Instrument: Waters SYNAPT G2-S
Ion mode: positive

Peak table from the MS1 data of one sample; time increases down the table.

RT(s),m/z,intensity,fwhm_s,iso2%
1087,374.316,1.4e2,6,-
1087,301.287,2.3e2,4,-
1087,129.102,1.8e2,6,-
1087,199.180,2.3e2,1,-
1087,104.072,1.6e2,1,-
1087,167.152,1.6e2,1,-
1088,124.025,1.4e2,1,-
1088,331.714,1.3e2,3,-
1088,240.232,2.9e2,1,-
1089,446.272,2.5e2,2,-
1089,447.268,1.6e2,2,-
1089,331.212,2.0e2,2,-
1089,291.136,2.8e2,6,-
1090,448.253,2.0e2,2,-
1090,301.285,1.8e2,2,-
1090,150.113,2.0e2,1,-
1091,325.210,2.1e2,1,-
1091,194.117,1.3e2,2,-
1091,229.051,1.4e2,1,-
1091,279.094,2.3e2,2,-
1092,240.232,2.5e2,2,-
1092,513.308,1.8e2,2,-
1092,205.159,1.3e2,2,-
1093,301.283,1.9e2,2,-
1093,365.212,1.4e2,2,-
1093,171.150,2.6e2,2,-
1094,513.311,1.3e2,1,-
1094,446.265,2.8e2,2,-
1095,139.123,2.9e2,3,-
1095,262.981,1.5e2,2,-
1095,194.117,1.8e2,2,-
1095,343.225,1.4e2,1,-
1095,171.149,2.3e2,1,-
1095,279.093,2.1e2,3,-
1096,104.993,2.2e2,2,-
1097,291.134,2.4e2,2,-
1097,274.180,1.4e2,5,-
1097,171.113,1.5e2,5,-
1097,199.179,1.6e2,1,-
1097,205.163,1.6e2,3,-
1097,221.029,1.5e2,1,-
1098,448.255,1.9e2,4,-
1098,150.112,1.5e2,4,-
1100,388.180,1.7e2,3,-
1100,447.260,1.7e2,3,-
1100,198.161,1.4e2,2,-
1100,139.122,2.7e2,4,-
1101,374.316,1.4e2,5,-
1101,111.093,2.3e2,2,-
1101,170.129,3.1e2,2,-
1101,301.281,1.5e2,2,-
1101,256.965,1.9e2,4,-
1102,167.154,3.0e2,1,-
1102,325.209,1.7e2,2,-
1102,150.112,1.7e2,3,-
1102,199.180,1.4e2,2,-
1102,331.214,2.3e2,2,-
1102,59.061,1.3e2,2,-
1102,448.252,1.9e2,2,-
1103,448.259,2.0e2,1,-
1103,194.118,1.3e2,3,-
1103,240.230,2.5e2,2,-
1103,447.268,1.4e2,4,-
1104,279.092,2.5e2,5,-
1104,256.964,1.8e2,2,-
1104,534.254,1.5e2,1,-
1105,129.103,1.9e2,1,-
1105,124.024,1.4e2,2,-
1105,448.257,2.6e2,1,-
1105,477.262,2.0e2,1,-
1105,492.279,1.7e2,3,-
1105,147.012,1.3e2,1,-
1105,331.214,1.8e2,2,-
1106,171.113,1.6e2,4,-
1106,256.963,1.9e2,2,-
1106,194.118,1.8e2,2,-
1106,448.250,1.4e2,2,-
1106,175.624,1.9e2,2,-
1107,514.296,1.4e2,1,-
1107,139.124,1.5e2,2,-
1107,171.114,1.4e2,2,-
1108,240.231,2.0e2,2,-
1108,447.270,1.5e2,2,-
1108,301.283,2.6e2,2,-
1109,153.139,1.6e2,4,-
1110,171.149,2.2e2,2,-
1110,492.285,2.0e2,1,-
1110,301.284,2.2e2,3,-
1111,446.273,1.7e2,4,-
1111,256.965,1.6e2,4,-
1113,150.112,1.5e2,8,-
1113,171.149,2.5e2,1,-
1114,194.118,1.9e2,3,-
1114,171.112,1.9e2,2,-
1114,199.182,1.6e2,4,-
1114,446.268,2.7e2,1,-
1114,492.280,2.5e2,2,-
1115,279.093,2.4e2,2,-
1115,192.158,1.4e2,2,-
1115,514.310,1.3e2,2,-
